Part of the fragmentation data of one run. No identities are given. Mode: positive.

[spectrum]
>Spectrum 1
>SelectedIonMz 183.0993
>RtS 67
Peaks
1. 84.961/39
2. 97.058/34
3. 97.970/57
4. 98.970/27
5. 99.045/31
6. 99.966/27
7. 102.090/34
8. 112.034/36
9. 113.959/34
10. 115.980/28
11. 118.001/30
12. 124.046/32
13. 125.061/31
14. 125.982/26
15. 127.980/39
16. 130.030/28
17. 131.969/22
18. 135.085/37
19. 137.091/28
20. 141.957/67
21. 141.985/7
22. 143.959/69
23. 146.103/18
24. 155.114/28
25. 156.117/35
26. 156.135/28
27. 159.971/31
28. 161.962/26
29. 165.049/32
30. 165.093/33
31. 174.048/37
32. 183.102/100

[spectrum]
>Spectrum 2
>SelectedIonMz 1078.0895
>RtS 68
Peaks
1. 157.082/100
2. 157.121/4
3. 158.089/13
4. 159.153/10
5. 335.885/14
6. 361.066/4
7. 446.949/4
8. 455.322/10
9. 488.424/9
10. 489.449/11
11. 562.931/17
12. 564.514/12
13. 573.849/12
14. 596.703/4
15. 597.029/5
16. 609.592/4
17. 646.971/7
18. 660.823/13
19. 718.969/8
20. 737.714/9
21. 759.362/6
22. 764.026/13
23. 766.911/11
24. 825.775/11
25. 864.806/14
26. 882.269/10
27. 909.125/5
28. 911.941/4
29. 915.750/18
30. 924.812/9
31. 927.222/10
32. 943.094/8
33. 943.998/7
34. 957.715/8
35. 1017.912/8

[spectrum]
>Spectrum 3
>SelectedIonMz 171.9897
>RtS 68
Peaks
1. 84.961/52
2. 88.017/41
3. 97.047/34
4. 99.092/49
5. 114.002/42
6. 114.091/51
7. 125.059/42
8. 125.997/40
9. 128.016/59
10. 130.003/41
11. 130.976/53
12. 132.005/59
13. 144.008/14
14. 149.936/39
15. 150.014/100
16. 152.951/31
17. 153.088/47
18. 154.963/42
19. 155.107/49
20. 155.139/56
21. 160.068/70

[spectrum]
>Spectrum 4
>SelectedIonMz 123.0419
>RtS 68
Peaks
1. 79.014/62
2. 82.028/69
3. 88.021/77
4. 100.032/79
5. 105.007/63
6. 117.997/100

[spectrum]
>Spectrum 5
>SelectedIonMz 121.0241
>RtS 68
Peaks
1. 79.019/71
2. 84.959/77
3. 91.056/56
4. 102.973/70
5. 108.928/42
6. 111.044/100

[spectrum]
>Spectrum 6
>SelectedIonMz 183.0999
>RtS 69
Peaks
1. 85.066/20
2. 97.966/45
3. 98.118/8
4. 99.964/9
5. 113.968/16
6. 114.958/16
7. 116.972/8
8. 117.975/9
9. 123.044/12
10. 125.062/14
11. 125.984/10
12. 127.971/14
13. 140.996/16
14. 141.960/78
15. 141.980/20
16. 142.964/17
17. 143.958/41
18. 144.000/17
19. 145.997/7
20. 146.944/14
21. 149.099/13
22. 152.022/11
23. 159.969/65
24. 160.971/20
25. 161.972/16
26. 162.008/9
27. 163.931/13
28. 165.088/8
29. 167.106/10
30. 170.047/15
31. 170.093/13
32. 171.118/15
33. 173.063/20
34. 177.988/17
35. 183.098/100

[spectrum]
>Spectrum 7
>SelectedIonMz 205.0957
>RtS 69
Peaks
1. 113.138/19
2. 114.975/26
3. 128.023/24
4. 128.986/17
5. 132.081/23
6. 144.075/21
7. 146.058/72
8. 159.088/28
9. 160.076/24
10. 162.975/23
11. 172.067/21
12. 182.955/23
13. 186.871/12
14. 186.960/26
15. 187.157/17
16. 188.072/100
17. 188.802/7
18. 189.073/42

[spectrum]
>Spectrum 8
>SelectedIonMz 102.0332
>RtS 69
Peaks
1. 78.945/26
2. 79.018/66
3. 82.023/29
4. 84.958/24
5. 88.023/100
6. 93.015/26
7. 97.030/47
8. 100.030/53

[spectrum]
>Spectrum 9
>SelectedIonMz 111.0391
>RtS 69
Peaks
1. 83.934/39
2. 87.008/48
3. 88.024/57
4. 90.007/59
5. 91.003/48
6. 95.028/43
7. 97.008/100
8. 97.030/87
9. 100.034/60
10. 101.013/53
11. 109.017/29

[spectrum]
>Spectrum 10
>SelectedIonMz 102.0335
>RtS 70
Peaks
1. 79.016/100
2. 79.065/13
3. 80.088/5
4. 82.026/15
5. 82.083/7
6. 84.958/27
7. 88.022/93
8. 89.036/6
9. 89.900/6
10. 91.024/14
11. 97.029/60
12. 99.003/14
13. 100.028/23

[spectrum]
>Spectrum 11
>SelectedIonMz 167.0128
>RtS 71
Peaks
1. 84.961/71
2. 107.058/30
3. 120.075/31
4. 121.098/54
5. 122.960/19
6. 124.039/34
7. 125.027/32
8. 125.988/100
9. 133.089/27
10. 139.022/34
11. 143.992/42
12. 144.963/30
13. 144.998/36
14. 148.111/42
15. 149.975/29
16. 152.992/19
17. 157.024/29
18. 162.010/31

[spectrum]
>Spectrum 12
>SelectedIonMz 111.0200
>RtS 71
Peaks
1. 79.016/100
2. 83.046/32
3. 88.025/52
4. 89.000/47
5. 92.005/61
6. 97.011/57
7. 97.026/68
8. 99.015/77
9. 99.892/18
10. 100.036/60

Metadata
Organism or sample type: Homo sapiens
Mass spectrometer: maXis
Study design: Molecular traces left on hands and phones were sampled from volunteers, repeated 4 months after a first collection. The study asks how stable personal skin and lifestyle chemistry is on hands and phones over time.
This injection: time: 4 months after first collection (Time2); extract: ethanol-water (1:1); material: phone surface swab; method: maXis Impact, ESI positive
Data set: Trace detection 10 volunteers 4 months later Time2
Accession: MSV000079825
